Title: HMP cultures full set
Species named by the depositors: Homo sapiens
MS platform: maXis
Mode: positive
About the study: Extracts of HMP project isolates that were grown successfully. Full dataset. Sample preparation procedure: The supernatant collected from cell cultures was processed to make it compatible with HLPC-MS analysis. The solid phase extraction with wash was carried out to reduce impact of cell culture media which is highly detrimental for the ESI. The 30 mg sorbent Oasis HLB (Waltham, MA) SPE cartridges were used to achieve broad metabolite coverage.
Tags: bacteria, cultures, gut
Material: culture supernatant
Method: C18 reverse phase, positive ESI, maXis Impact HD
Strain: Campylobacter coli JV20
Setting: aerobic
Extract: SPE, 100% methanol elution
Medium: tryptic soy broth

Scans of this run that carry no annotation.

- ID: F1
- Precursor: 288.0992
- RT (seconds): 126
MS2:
(86.0615, 100)
(87.0641, 4)
(116.0287, 2)
(118.0432, 7)
(129.0562, 5)
(143.0670, 7)
(171.0552, 22)
(172.0579, 2)
(175.0486, 23)
(288.0998, 8)
$$$$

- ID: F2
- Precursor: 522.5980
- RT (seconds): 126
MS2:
(84.0099, 10)
(84.0461, 24)
(86.0616, 83)
(102.0168, 12)
(129.0561, 30)
(131.0705, 16)
(148.0089, 28)
(157.0424, 11)
(185.0305, 13)
(201.0582, 9)
(235.0150, 20)
(239.0729, 9)
(240.0565, 12)
(242.0702, 18)
(314.0346, 10)
(332.0392, 100)
(333.0418, 13)
(356.0728, 16)
(472.0890, 13)
(513.5956, 10)
(514.0909, 7)
(522.5991, 20)
$$$$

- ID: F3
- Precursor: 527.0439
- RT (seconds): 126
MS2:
(84.0099, 15)
(86.0615, 42)
(102.0160, 22)
(129.0567, 15)
(155.0659, 17)
(183.0514, 25)
(201.0571, 100)
(202.0589, 9)
(203.0372, 20)
(229.0437, 44)
(266.0656, 34)
(298.0443, 16)
(299.0052, 34)
(312.0542, 26)
(330.0600, 24)
(332.0382, 10)
(333.0405, 10)
(395.9914, 18)
(428.0070, 17)
(429.0982, 94)
(430.1027, 18)
(527.0439, 54)
$$$$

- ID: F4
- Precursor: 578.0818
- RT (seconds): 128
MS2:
(119.9996, 52)
(120.0328, 16)
(130.0354, 19)
(147.9869, 34)
(167.0203, 14)
(175.0434, 13)
(185.0221, 23)
(229.0723, 100)
(230.0755, 12)
(245.0425, 13)
(312.0810, 12)
(331.0438, 11)
(332.0103, 31)
(350.0132, 77)
(351.0175, 13)
(376.0576, 72)
(377.0600, 13)
(428.0625, 13)
(514.1022, 15)
(575.0806, 27)
(576.0811, 12)
(578.0830, 46)
$$$$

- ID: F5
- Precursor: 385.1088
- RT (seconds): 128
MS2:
(84.0068, 3)
(86.0586, 10)
(110.0258, 4)
(120.0350, 3)
(127.0371, 31)
(129.0508, 3)
(155.0230, 19)
(169.0710, 19)
(183.0822, 19)
(189.0540, 10)
(197.0564, 33)
(211.0678, 7)
(229.0723, 90)
(230.0740, 9)
(252.0485, 5)
(286.0737, 100)
(287.0754, 21)
(310.1002, 7)
(337.1029, 8)
(365.0906, 3)
(383.0964, 55)
(385.1096, 42)
$$$$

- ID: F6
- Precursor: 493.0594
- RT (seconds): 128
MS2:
(84.0069, 30)
(86.0580, 7)
(101.0291, 12)
(102.0129, 20)
(129.0149, 16)
(132.0498, 6)
(180.9938, 5)
(181.0308, 6)
(216.0484, 5)
(229.0719, 100)
(230.0311, 10)
(230.0730, 14)
(240.0094, 13)
(243.0194, 6)
(244.0036, 5)
(258.0184, 11)
(354.0165, 6)
(371.0360, 6)
(372.0199, 6)
(379.0203, 6)
(482.0288, 5)
(483.0215, 6)
$$$$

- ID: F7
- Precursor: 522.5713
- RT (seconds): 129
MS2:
(84.0050, 10)
(84.0432, 15)
(86.0568, 83)
(102.0112, 12)
(129.0487, 41)
(131.0633, 17)
(148.0020, 26)
(157.0351, 9)
(185.0225, 7)
(213.0423, 9)
(215.0572, 7)
(235.0030, 32)
(239.0606, 8)
(240.0446, 11)
(242.0582, 22)
(314.0204, 13)
(332.0226, 100)
(333.0246, 15)
(356.0525, 10)
(472.0634, 18)
(514.0706, 8)
(522.5699, 17)
$$$$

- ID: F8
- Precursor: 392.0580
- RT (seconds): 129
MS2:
(84.0060, 19)
(84.0425, 100)
(86.0571, 89)
(101.0263, 10)
(102.0113, 15)
(110.0238, 25)
(112.0294, 10)
(116.0202, 15)
(120.0184, 30)
(129.0492, 33)
(129.9940, 18)
(173.0234, 29)
(199.0322, 20)
(217.0354, 62)
(218.0397, 12)
(226.0295, 16)
(227.0198, 10)
(243.9994, 14)
(244.0359, 24)
(245.0220, 63)
(386.0619, 18)
(386.3906, 14)
$$$$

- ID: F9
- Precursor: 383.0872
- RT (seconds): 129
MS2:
(84.0052, 7)
(86.0571, 17)
(110.0246, 15)
(116.0231, 7)
(127.0363, 12)
(129.0500, 7)
(155.0207, 47)
(156.0184, 5)
(183.0806, 13)
(197.0534, 23)
(211.0646, 10)
(229.0678, 100)
(230.0734, 13)
(235.0341, 5)
(252.0405, 8)
(277.0409, 5)
(286.0691, 37)
(287.0681, 8)
(315.0316, 5)
(337.0931, 7)
(363.0439, 6)
(383.0866, 64)
$$$$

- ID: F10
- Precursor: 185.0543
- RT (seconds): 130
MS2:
(86.0565, 23)
(100.0149, 5)
(112.0630, 11)
(127.9445, 4)
(140.0497, 11)
(141.0499, 3)
(147.0570, 5)
(157.0283, 3)
(157.0693, 5)
(159.8969, 4)
(160.9767, 8)
(169.9677, 2)
(172.9827, 5)
(185.0561, 100)
$$$$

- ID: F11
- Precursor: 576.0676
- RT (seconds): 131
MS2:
(84.0024, 10)
(110.0206, 36)
(120.0264, 17)
(155.0261, 24)
(207.0370, 10)
(213.0349, 8)
(217.0290, 38)
(226.0261, 9)
(235.0213, 22)
(245.0279, 16)
(248.9980, 10)
(266.0161, 31)
(314.0439, 100)
(315.0462, 13)
(331.0265, 14)
(363.0296, 16)
(420.0519, 12)
(428.0413, 13)
(468.0565, 12)
(468.5598, 9)
(573.0787, 8)
(576.0677, 44)
$$$$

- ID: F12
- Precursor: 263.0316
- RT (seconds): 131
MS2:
(84.0060, 3)
(84.0399, 3)
(86.0545, 2)
(103.0075, 8)
(116.0180, 97)
(120.0272, 100)
(121.0293, 10)
(130.0261, 3)
(185.0851, 2)
(244.0627, 3)
(263.0309, 24)
$$$$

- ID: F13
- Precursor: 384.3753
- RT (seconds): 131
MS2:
(84.0013, 26)
(86.0524, 24)
(101.0218, 26)
(102.0053, 11)
(110.0191, 84)
(155.0239, 33)
(167.0068, 15)
(183.0691, 16)
(195.9753, 15)
(217.0249, 52)
(237.0244, 12)
(244.0611, 36)
(248.9910, 13)
(259.0246, 30)
(266.0110, 44)
(270.7014, 13)
(296.0345, 28)
(314.0375, 16)
(315.0193, 58)
(363.0247, 100)
(378.3736, 18)
(378.7067, 12)
$$$$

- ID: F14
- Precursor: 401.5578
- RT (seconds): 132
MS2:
(84.0378, 37)
(101.0590, 4)
(115.0331, 4)
(129.0421, 19)
(129.9887, 11)
(136.0139, 20)
(147.0105, 28)
(155.0508, 5)
(181.0527, 7)
(182.0503, 5)
(183.0689, 6)
(200.0538, 4)
(227.0061, 14)
(233.0300, 7)
(244.0253, 100)
(245.0279, 8)
(261.0117, 10)
(281.0781, 8)
(282.0628, 5)
(299.0814, 22)
(300.0826, 5)
(396.0948, 12)
$$$$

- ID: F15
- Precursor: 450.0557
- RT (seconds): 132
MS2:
(86.0533, 17)
(128.0460, 5)
(164.0342, 8)
(194.0323, 4)
(212.0368, 10)
(221.0303, 5)
(230.0409, 35)
(253.0107, 22)
(261.0128, 13)
(283.0075, 5)
(288.0677, 10)
(315.0201, 5)
(366.0482, 100)
(367.0513, 8)
(378.0436, 57)
(379.0448, 9)
(396.0463, 52)
(397.0490, 7)
(414.0467, 12)
(432.0541, 26)
(433.0526, 7)
(450.0553, 8)
$$$$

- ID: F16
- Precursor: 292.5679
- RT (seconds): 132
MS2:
(84.0009, 27)
(84.0386, 31)
(86.0536, 78)
(87.0565, 9)
(101.0210, 7)
(102.0054, 7)
(120.0252, 12)
(129.0431, 100)
(129.9888, 14)
(130.0426, 7)
(147.0110, 10)
(183.0694, 7)
(227.0059, 25)
(228.0732, 16)
(242.0823, 14)
(243.0853, 6)
(244.0260, 86)
(245.0265, 12)
(254.0348, 7)
(256.0546, 13)
(260.0066, 7)
(284.0607, 10)
$$$$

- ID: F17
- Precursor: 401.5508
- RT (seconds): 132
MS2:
(84.0008, 5)
(84.0364, 44)
(86.0504, 7)
(101.0568, 7)
(129.0402, 23)
(129.9871, 13)
(136.0102, 21)
(147.0077, 34)
(155.0460, 7)
(181.0492, 7)
(182.0470, 6)
(183.0671, 7)
(200.0494, 5)
(217.0201, 11)
(227.0021, 17)
(233.0249, 7)
(244.0205, 100)
(245.0232, 8)
(261.0069, 12)
(281.0705, 9)
(299.0762, 23)
(396.0865, 11)
$$$$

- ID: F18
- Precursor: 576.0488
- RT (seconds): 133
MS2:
(84.0001, 7)
(101.0205, 7)
(110.0169, 27)
(120.0228, 10)
(155.0204, 21)
(207.0311, 7)
(213.0261, 7)
(217.0216, 32)
(235.0148, 19)
(245.0196, 12)
(248.9877, 10)
(266.0075, 26)
(314.0329, 100)
(315.0352, 16)
(331.0157, 10)
(363.0179, 14)
(420.0377, 16)
(428.0284, 16)
(468.0418, 13)
(468.5410, 7)
(573.0620, 7)
(576.0471, 53)
$$$$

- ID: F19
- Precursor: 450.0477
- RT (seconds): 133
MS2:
(86.0520, 20)
(110.0150, 6)
(164.0312, 8)
(194.0305, 6)
(207.0187, 13)
(212.0333, 16)
(221.0291, 7)
(230.0351, 31)
(253.0067, 19)
(261.0087, 9)
(283.0056, 8)
(288.0642, 8)
(301.0052, 6)
(366.0423, 100)
(367.0436, 24)
(378.0371, 54)
(379.0410, 6)
(396.0395, 54)
(397.0421, 11)
(414.0427, 16)
(432.0443, 30)
(450.0455, 9)
$$$$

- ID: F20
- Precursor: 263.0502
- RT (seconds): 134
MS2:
(103.0145, 5)
(116.0262, 53)
(117.0319, 4)
(118.0207, 2)
(120.0348, 100)
(121.0356, 5)
(135.0421, 5)
(263.0500, 23)
$$$$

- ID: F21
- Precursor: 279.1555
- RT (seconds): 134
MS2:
(84.0279, 6)
(84.0647, 26)
(86.0815, 32)
(87.0405, 6)
(102.0380, 8)
(110.0520, 5)
(115.0696, 8)
(116.0516, 100)
(129.0824, 58)
(130.0849, 4)
(136.0580, 7)
(142.0927, 4)
(195.0880, 7)
(210.1309, 4)
(214.1364, 7)
(230.1204, 25)
(233.1347, 6)
(242.0627, 6)
(243.1020, 6)
(248.1522, 4)
(256.1396, 6)
(270.1490, 5)
$$$$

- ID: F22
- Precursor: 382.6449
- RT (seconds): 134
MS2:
(84.0278, 36)
(84.0634, 16)
(86.0794, 37)
(101.0530, 26)
(102.0381, 22)
(110.0535, 72)
(116.0530, 18)
(147.0924, 15)
(155.0726, 42)
(167.0594, 44)
(173.0704, 46)
(195.0524, 24)
(196.0359, 18)
(199.0816, 16)
(217.0955, 41)
(244.1380, 100)
(259.0448, 31)
(266.0925, 35)
(296.1282, 17)
(314.1354, 18)
(315.1190, 48)
(363.1383, 95)
$$$$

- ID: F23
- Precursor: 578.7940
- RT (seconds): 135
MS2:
(86.0886, 6)
(110.0650, 8)
(120.0746, 6)
(129.0974, 9)
(139.0812, 13)
(167.0773, 9)
(209.0886, 13)
(217.1155, 89)
(218.1199, 8)
(226.1155, 14)
(245.1263, 7)
(314.1693, 23)
(315.1724, 6)
(337.1494, 7)
(354.1741, 6)
(419.7180, 7)
(428.2134, 7)
(519.2637, 7)
(575.2780, 8)
(576.2905, 19)
(576.7988, 9)
(578.7932, 100)
$$$$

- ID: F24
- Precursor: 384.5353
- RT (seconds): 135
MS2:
(84.0361, 60)
(86.0880, 46)
(101.0642, 22)
(102.0478, 15)
(110.0646, 100)
(116.0633, 19)
(155.0883, 52)
(183.1440, 20)
(207.1197, 13)
(211.1406, 16)
(217.1146, 36)
(221.1020, 15)
(244.1633, 32)
(259.1330, 31)
(266.1237, 34)
(270.8159, 14)
(272.1581, 22)
(296.1603, 24)
(314.1690, 18)
(315.1480, 37)
(363.1740, 61)
(363.6757, 21)
$$$$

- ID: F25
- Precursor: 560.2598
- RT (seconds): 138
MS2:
(86.0840, 7)
(140.0577, 6)
(168.0522, 2)
(185.0778, 3)
(203.0878, 22)
(217.1034, 100)
(218.1068, 9)
(231.0821, 27)
(232.0848, 3)
(330.1823, 7)
(344.1602, 9)
(560.2588, 3)
$$$$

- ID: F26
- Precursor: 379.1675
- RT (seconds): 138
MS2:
(84.0311, 7)
(86.0833, 43)
(87.0425, 27)
(102.0422, 14)
(120.0517, 44)
(130.0395, 7)
(136.0250, 7)
(154.0389, 7)
(157.0832, 100)
(171.0632, 15)
(185.0772, 63)
(195.0991, 11)
(199.0935, 19)
(201.1075, 7)
(217.0690, 13)
(227.0869, 38)
(234.0953, 7)
(282.1295, 12)
(318.1340, 7)
(324.1341, 12)
(327.1429, 19)
(340.1652, 12)
$$$$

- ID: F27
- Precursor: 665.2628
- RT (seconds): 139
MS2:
(86.0822, 11)
(136.0604, 18)
(159.0610, 2)
(183.0954, 4)
(201.1055, 16)
(203.0843, 100)
(204.0873, 9)
(207.0942, 3)
(229.0988, 41)
(230.1015, 4)
(300.1314, 32)
(301.1353, 4)
(350.1077, 2)
(366.1366, 8)
(435.1897, 24)
(436.1938, 5)
(463.1836, 27)
(464.1840, 6)
(560.2289, 3)
(662.7666, 4)
(663.2704, 3)
(665.2623, 19)
$$$$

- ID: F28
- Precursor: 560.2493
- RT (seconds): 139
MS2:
(86.0816, 9)
(140.0558, 3)
(168.0477, 2)
(199.0904, 2)
(203.0846, 16)
(217.0991, 100)
(218.1019, 7)
(231.0779, 25)
(232.0795, 3)
(330.1759, 7)
(344.1554, 11)
(560.2481, 3)
$$$$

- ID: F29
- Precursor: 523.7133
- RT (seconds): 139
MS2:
(84.0293, 5)
(84.0672, 13)
(86.0821, 28)
(110.0565, 23)
(116.0570, 4)
(120.0658, 3)
(129.0869, 18)
(133.0454, 13)
(182.0252, 5)
(183.1320, 5)
(199.0908, 9)
(213.1046, 5)
(217.0989, 100)
(218.1042, 11)
(226.0989, 6)
(227.0936, 12)
(244.0735, 5)
(244.1080, 5)
(279.1085, 4)
(314.1446, 16)
(436.1452, 7)
(514.7078, 4)
$$$$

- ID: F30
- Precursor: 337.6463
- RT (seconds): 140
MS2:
(84.0288, 8)
(101.0553, 2)
(115.0696, 2)
(130.0327, 17)
(136.0579, 13)
(143.0994, 73)
(144.1030, 6)
(147.0581, 21)
(171.0934, 16)
(227.0791, 12)
(233.1039, 21)
(234.1073, 3)
(244.1038, 100)
(245.1068, 9)
(261.0964, 15)
(262.0998, 2)
(268.1388, 5)
$$$$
